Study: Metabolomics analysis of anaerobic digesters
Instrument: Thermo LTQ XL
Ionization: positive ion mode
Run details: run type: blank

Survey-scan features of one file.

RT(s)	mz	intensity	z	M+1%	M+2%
1062	205.998	1.5e4	-	-	-
1062	237.944	1.2e4	-	-	-
1062	130.058	8.1e3	-	-	-
1063	118.086	3.4e4	-	-	-
1063	77.071	2.2e4	-	-	-
1063	168.122	8.4e3	-	-	-
1063	77.004	7.2e3	-	-	-
1063	323.954	1.7e4	-	-	-
1063	306.263	1.1e4	-	-	-
1063	222.005	6.9e3	-	-	-
1063	194.500	6.8e3	-	-	-
1064	237.979	1.4e4	-	-	-
1064	198.950	1.3e4	-	-	-
1064	243.287	1.3e4	-	-	-
1064	104.107	1.2e4	-	-	-
1064	200.042	1.1e4	-	-	-
1064	256.950	1.1e4	-	-	-
1064	240.999	1.0e4	-	-	-
1064	164.095	8.2e3	-	-	-
1068	130.159	2.1e5	-	-	-
1068	218.996	2.5e4	-	-	-
1068	326.067	1.4e4	-	-	-
1068	321.131	1.1e4	-	-	-
1068	298.994	9.0e3	-	-	-
1069	170.128	2.1e4	-	-	-
1069	225.986	1.3e4	-	-	-
1069	164.971	1.2e4	-	-	-
1069	117.113	5.7e3	-	-	-
1070	267.172	9.8e3	-	-	-
1070	158.986	9.7e3	-	-	-
1070	81.520	7.4e3	-	-	-
1071	164.103	2.8e4	-	-	-
1071	164.120	1.4e4	-	-	-
1071	98.975	1.4e4	-	-	-
1071	60.057	1.3e4	-	-	-
1071	141.005	1.3e4	-	-	-
1071	155.154	1.1e4	-	-	-
1071	164.079	8.9e3	-	-	-
1071	184.945	7.1e3	-	-	-
1072	268.097	2.7e4	1	24	-
1072	202.018	1.1e4	-	-	-
1072	200.996	7.5e3	-	-	-
1073	114.091	1.6e4	-	-	-
1073	131.162	9.9e3	-	-	-
1073	458.349	9.7e3	-	-	-
1074	56.049	7.6e3	-	-	-
1075	165.115	1.2e4	-	-	-
1075	158.983	1.2e4	-	-	-
1075	163.132	8.8e3	-	-	-
1075	130.058	5.1e3	-	-	-
1076	326.068	1.6e4	-	-	-
1076	256.946	7.4e3	-	-	-
1076	172.152	6.6e3	-	-	-
1076	100.112	6.5e3	-	-	-
1078	77.071	1.3e4	-	-	-
1078	358.367	1.0e4	-	-	-
1078	114.893	7.1e3	-	-	-
1078	277.105	6.8e3	-	-	-
1079	200.019	2.0e4	-	-	-
1079	158.984	1.0e4	-	-	-
1079	463.302	9.1e3	-	-	-
1079	411.321	7.5e3	-	-	-
1080	165.109	3.1e5	-	-	-
1080	83.060	1.3e4	-	-	-
1080	212.086	7.4e3	-	-	-
1080	305.087	7.4e3	-	-	-
1080	198.961	7.1e3	-	-	-
1080	165.965	1.0e5	-	-	-
1080	98.975	1.6e4	-	-	-
1080	277.477	9.7e3	-	-	-
1080	302.305	9.4e3	-	-	-
1080	365.158	7.5e3	-	-	-
1080	60.057	7.2e3	-	-	-
1081	120.966	1.0e4	-	-	-
1081	419.276	9.9e3	-	-	-
1081	222.005	8.2e3	-	-	-
1081	280.931	7.8e3	-	-	-
1081	158.986	7.7e3	-	-	-
1082	88.075	1.1e5	-	-	-
1084	199.180	7.7e3	-	-	-
1085	202.027	1.0e4	-	-	-
1085	155.154	8.3e3	-	-	-
1085	220.918	6.6e3	-	-	-
1085	196.918	5.3e3	-	-	-
1086	81.987	4.6e4	-	-	-
1086	77.071	1.8e4	-	-	-
1086	164.140	1.3e4	-	-	-
1086	167.110	1.2e4	-	-	-
1086	207.159	1.0e4	-	-	-
1086	166.968	8.0e3	-	-	-
1087	118.086	2.1e4	-	-	-
1087	164.079	1.5e4	-	-	-
1087	168.122	1.0e4	-	-	-
1087	164.124	9.7e3	-	-	-
1087	151.096	9.6e3	-	-	-
1087	198.961	7.0e3	-	-	-
1088	112.895	2.2e4	-	-	-
1088	158.985	1.1e4	-	-	-
1088	268.103	1.1e4	-	-	-
1089	141.965	8.8e3	-	-	-
1089	193.142	8.2e3	-	-	-
1089	198.950	9.1e3	-	-	-
1089	267.171	8.7e3	-	-	-
1089	219.036	7.1e3	-	-	-
1090	164.105	4.9e4	-	-	-
1090	164.092	6.9e3	-	-	-
1090	107.055	6.1e3	-	-	-
1091	326.065	1.4e4	-	-	-
1091	194.502	7.0e3	-	-	-
1091	372.347	5.3e3	-	-	-
1092	130.159	2.3e5	-	-	-
1092	200.027	1.3e4	-	-	-
1092	184.045	1.1e4	-	-	-
1092	184.945	9.9e3	-	-	-
1092	165.050	6.7e3	-	-	-
1092	163.132	6.0e3	-	-	-
1093	118.086	1.5e4	-	-	-
1093	139.990	9.0e3	-	-	-
1093	256.948	7.8e3	-	-	-
1093	378.321	6.9e3	-	-	-
1093	163.957	6.7e3	-	-	-
1094	164.099	9.4e3	-	-	-
1094	213.934	8.1e3	-	-	-
1094	480.281	6.1e3	-	-	-
1095	98.975	1.3e4	-	-	-
1095	502.373	1.1e4	-	-	-
1095	406.202	7.3e3	-	-	-
1096	286.107	1.0e4	-	-	-
1097	120.966	1.3e4	-	-	-
1097	164.125	9.5e3	-	-	-
1097	463.304	7.5e3	-	-	-
1099	88.075	1.0e5	-	-	-
1100	140.001	2.8e5	1	3	-
1101	165.109	2.7e5	-	-	-
1101	287.116	1.0e5	-	-	-
1101	178.125	3.0e4	-	-	-
1101	325.073	2.2e4	-	-	-
1101	166.967	7.2e3	-	-	-
1102	202.019	9.4e3	-	-	-
1102	114.892	7.5e3	-	-	-
1103	98.975	1.9e4	-	-	-
1103	193.143	8.1e3	-	-	-
1103	225.986	6.1e3	-	-	-
1104	286.106	1.6e4	-	-	-
1104	268.099	1.3e4	-	-	-
1104	241.528	9.5e3	-	-	-
1104	277.104	9.4e3	-	-	-
1104	307.488	8.0e3	-	-	-
1104	158.981	6.1e3	-	-	-
1105	146.094	1.9e4	-	-	-
1105	289.113	7.2e3	-	-	-
1106	77.004	7.2e3	-	-	-
1106	138.938	1.1e4	-	-	-
1107	286.107	2.2e4	-	-	-
1107	164.123	9.3e3	-	-	-
1108	140.001	3.2e5	-	-	-
1108	81.987	2.9e4	-	-	-
1108	358.367	9.4e3	-	-	-
1109	200.019	1.4e4	-	-	-
1109	456.350	8.0e3	-	-	-
1110	183.047	2.4e4	-	-	-
1110	286.122	1.2e4	-	-	-
1110	61.047	7.9e3	-	-	-
1110	199.005	6.4e3	-	-	-
1110	148.073	5.3e3	-	-	-
1111	202.027	7.1e3	-	-	-
1112	419.276	8.9e3	-	-	-
1112	406.201	8.1e3	-	-	-
1113	158.996	1.6e5	-	-	-
1113	166.112	1.5e4	-	-	-
1113	269.101	6.2e3	-	-	-
1113	480.279	6.0e3	-	-	-
1113	324.060	5.2e3	-	-	-
1114	286.108	1.2e4	-	-	-
1114	200.029	9.3e3	-	-	-
1114	321.131	8.2e3	-	-	-
1115	158.985	1.1e4	-	-	-
1115	243.287	1.0e4	-	-	-
1115	184.946	6.0e3	-	-	-
1115	165.109	3.0e5	-	-	-
1115	325.068	9.1e3	-	-	-
1116	130.158	2.3e5	-	-	-
1116	391.284	1.3e4	-	-	-
1116	104.107	1.2e4	-	-	-
1117	151.096	1.3e4	-	-	-
1117	289.113	8.8e3	-	-	-
1118	146.093	3.0e4	-	-	-
1118	120.966	1.3e4	-	-	-
1118	191.022	9.3e3	-	-	-
1119	164.106	5.5e4	-	-	-
1119	114.091	2.4e4	-	-	-
1119	325.072	2.2e4	-	-	-
1119	112.895	1.9e4	-	-	-
1119	164.140	1.7e4	-	-	-
1119	80.993	1.2e4	-	-	-
1119	449.216	7.7e3	-	-	-
1119	77.004	6.3e3	-	-	-
1120	406.202	9.6e3	-	-	-
1120	213.934	8.3e3	-	-	-
1121	207.993	1.0e4	-	-	-
1121	192.052	8.5e3	-	-	-
1122	168.122	7.9e3	-	-	-
1123	268.102	1.3e4	-	-	-
1123	167.110	1.2e4	-	-	-
1123	269.100	1.0e4	-	-	-
1123	287.116	1.2e5	-	-	-
1123	81.987	3.2e4	-	-	-
1124	199.180	1.1e4	-	-	-
1124	164.096	7.4e3	-	-	-
1124	165.953	6.5e3	-	-	-
1124	202.027	5.3e3	-	-	-
1125	165.116	7.2e3	-	-	-
1125	139.988	5.5e3	-	-	-
1126	150.094	1.9e4	-	-	-
1126	286.106	1.7e4	-	-	-
1126	166.116	9.5e3	-	-	-
1127	164.106	7.8e4	-	-	-
1127	105.042	6.8e3	-	-	-
1127	130.058	6.2e3	-	-	-
1128	200.018	1.3e4	-	-	-
1128	288.116	1.3e4	-	-	-
1128	109.076	9.2e3	-	-	-
1129	163.968	1.5e5	-	-	-
1129	192.141	5.9e4	-	-	-
1129	166.114	1.9e4	-	-	-
1129	98.975	1.7e4	-	-	-
1130	256.939	2.0e4	-	-	-
1131	184.045	1.2e4	-	-	-
1132	164.102	2.3e4	-	-	-
1132	184.990	9.1e3	-	-	-
1132	165.050	6.0e3	-	-	-
1132	411.322	5.4e3	-	-	-
1132	200.026	1.9e4	-	-	-
1132	302.305	1.1e4	-	-	-
1132	323.954	9.4e3	-	-	-
1133	286.106	1.6e4	-	-	-
1133	79.990	1.3e4	-	-	-
1133	104.107	9.4e3	-	-	-
1133	80.993	9.2e3	-	-	-
1133	69.044	8.5e3	-	-	-
1133	237.944	7.3e3	-	-	-
1134	286.108	2.0e4	-	-	-
1134	326.066	1.5e4	-	-	-
1134	200.041	7.5e3	-	-	-
1135	294.929	1.0e4	-	-	-
1135	139.990	8.7e3	-	-	-
1136	60.057	9.3e3	-	-	-
1136	222.004	8.0e3	-	-	-
1138	305.087	1.1e4	-	-	-
1139	59.061	2.5e4	-	-	-
1139	419.276	1.1e4	-	-	-
1139	358.367	1.1e4	-	-	-
1139	59.047	9.1e3	-	-	-
1139	164.092	7.9e3	-	-	-
1139	241.528	7.8e3	-	-	-
1140	204.994	1.2e5	-	-	-
1140	158.996	1.0e5	-	-	-
1140	158.012	6.7e4	-	-	-
1140	288.117	1.1e4	-	-	-
1140	267.172	9.1e3	-	-	-
1140	143.994	7.9e3	-	-	-
1140	213.934	6.5e3	-	-	-
1141	158.985	1.4e4	-	-	-
1141	185.974	1.1e4	-	-	-
1141	202.027	6.5e3	-	-	-
1142	164.116	2.5e4	-	-	-
1142	183.047	1.9e4	-	-	-
1142	141.005	1.0e4	-	-	-
1143	326.067	1.8e4	-	-	-
1143	155.154	1.4e4	-	-	-
1143	298.993	6.1e3	-	-	-
1145	523.302	1.6e4	-	-	-
1145	124.095	1.3e4	-	-	-
1146	256.964	3.5e4	-	-	-
1146	168.122	9.3e3	-	-	-
1146	193.142	9.2e3	-	-	-
1147	286.119	3.8e4	-	-	-
1147	81.987	2.8e4	-	-	-
1147	146.093	1.8e4	-	-	-
1147	212.086	9.7e3	-	-	-
1147	138.938	9.4e3	-	-	-
1147	114.892	8.3e3	-	-	-
1148	325.072	2.3e4	-	-	-
1148	200.026	2.1e4	-	-	-
1148	98.975	1.2e4	-	-	-
1148	123.089	7.8e3	-	-	-
1148	241.528	6.6e3	-	-	-
1150	77.071	1.5e4	-	-	-
1150	114.091	1.5e4	-	-	-
1150	204.141	1.4e4	-	-	-
1150	302.305	1.2e4	-	-	-
1150	207.159	1.2e4	-	-	-
1150	82.970	9.5e3	-	-	-
1150	139.991	8.7e3	-	-	-
1150	458.350	8.6e3	-	-	-
1151	81.044	7.1e3	-	-	-
1152	164.079	1.7e4	-	-	-
1152	370.295	1.5e4	-	-	-
1152	398.002	1.0e4	-	-	-
1152	205.998	9.1e3	-	-	-
1152	172.152	5.2e3	-	-	-
1153	164.096	1.3e4	-	-	-
1153	358.367	1.1e4	-	-	-
1153	98.975	8.9e3	-	-	-
1154	139.991	6.9e3	-	-	-
1154	184.045	6.0e3	-	-	-
1156	268.103	1.4e4	-	-	-
1157	118.086	1.5e4	-	-	-
1157	98.975	9.5e3	-	-	-
1157	365.157	8.2e3	-	-	-
1157	109.076	7.4e3	-	-	-
1157	218.996	1.2e4	-	-	-
1157	414.953	1.0e4	-	-	-
1157	184.990	8.3e3	-	-	-
1157	323.954	6.3e3	-	-	-
1158	171.149	6.0e4	-	-	-
1158	112.895	1.5e4	-	-	-
1158	449.216	6.2e3	-	-	-
1159	398.002	1.0e4	-	-	-
1159	241.528	9.9e3	-	-	-
1159	267.172	6.6e3	-	-	-
1160	192.141	4.9e4	-	-	-
1161	168.122	8.4e3	-	-	-
1161	200.027	8.2e3	-	-	-
1162	146.094	1.8e4	-	-	-
1162	59.066	6.4e3	-	-	-
1163	325.072	1.6e4	-	-	-
1163	321.958	1.1e4	-	-	-
1163	124.087	7.7e3	-	-	-
1164	81.987	2.8e4	-	-	-
1164	306.263	1.0e4	-	-	-
1165	77.004	6.5e3	-	-	-
1166	140.001	2.4e5	1	4	-
1166	183.047	2.2e4	-	-	-
1166	164.093	9.1e3	-	-	-
1166	158.154	7.7e3	-	-	-
1166	330.336	7.7e3	-	-	-
1166	60.045	6.6e3	-	-	-
1166	172.152	6.4e3	-	-	-
1166	164.131	5.5e3	-	-	-
1166	223.989	7.6e3	-	-	-
1167	158.985	1.1e4	-	-	-
1167	185.974	8.8e3	-	-	-
1167	609.175	7.8e3	-	-	-
1167	193.143	7.7e3	-	-	-
1168	158.996	7.8e4	-	-	-
1168	81.044	8.0e3	-	-	-
1168	109.076	7.8e3	-	-	-
1168	267.171	7.6e3	-	-	-
1168	237.978	6.1e3	-	-	-
1169	98.975	1.4e4	-	-	-
1169	146.095	1.2e4	-	-	-
1169	286.123	1.2e4	-	-	-
1169	80.993	9.9e3	-	-	-
1170	326.067	1.6e4	-	-	-
1170	146.099	1.6e4	-	-	-
1171	166.114	1.7e4	-	-	-
1171	155.154	1.0e4	-	-	-
1171	77.004	8.6e3	-	-	-
1171	323.953	7.3e3	-	-	-
1171	222.151	5.5e3	-	-	-
1172	286.099	8.3e3	-	-	-
1172	139.968	7.7e3	-	-	-
1174	237.944	9.0e3	-	-	-
1174	117.113	8.7e3	-	-	-
1174	294.929	7.7e3	-	-	-
1175	165.109	3.3e5	-	-	-
1175	130.159	1.9e5	-	-	-
1175	286.120	2.3e4	-	-	-
1175	391.284	1.0e4	-	-	-
1175	269.099	9.2e3	-	-	-
1175	114.893	5.3e3	-	-	-
1175	81.987	3.4e4	-	-	-
1175	268.097	2.3e4	-	-	-
1175	146.093	1.8e4	-	-	-
1175	325.072	1.7e4	-	-	-
1175	104.107	9.9e3	-	-	-
1175	277.104	8.4e3	-	-	-
1175	139.992	6.7e3	-	-	-
1175	195.122	6.5e3	-	-	-
1176	138.938	1.1e4	-	-	-
1177	112.895	2.1e4	-	-	-
1177	83.060	1.1e4	-	-	-
1177	60.057	8.3e3	-	-	-
1177	146.095	7.9e3	-	-	-
1178	384.082	1.7e4	-	-	-
1178	326.067	1.4e4	-	-	-
1178	288.119	9.7e3	-	-	-
1179	218.996	1.2e4	-	-	-
1180	165.109	3.4e5	-	-	-
1180	163.968	1.1e5	-	-	-
1180	183.975	1.1e4	-	-	-
1180	243.287	9.7e3	-	-	-
1180	202.018	5.6e3	-	-	-
1181	455.347	1.4e4	-	-	-
1181	158.985	9.2e3	-	-	-
1182	286.106	2.2e4	-	-	-
1182	170.129	1.8e4	-	-	-
1182	321.957	1.1e4	-	-	-
1183	101.071	5.5e4	-	-	-
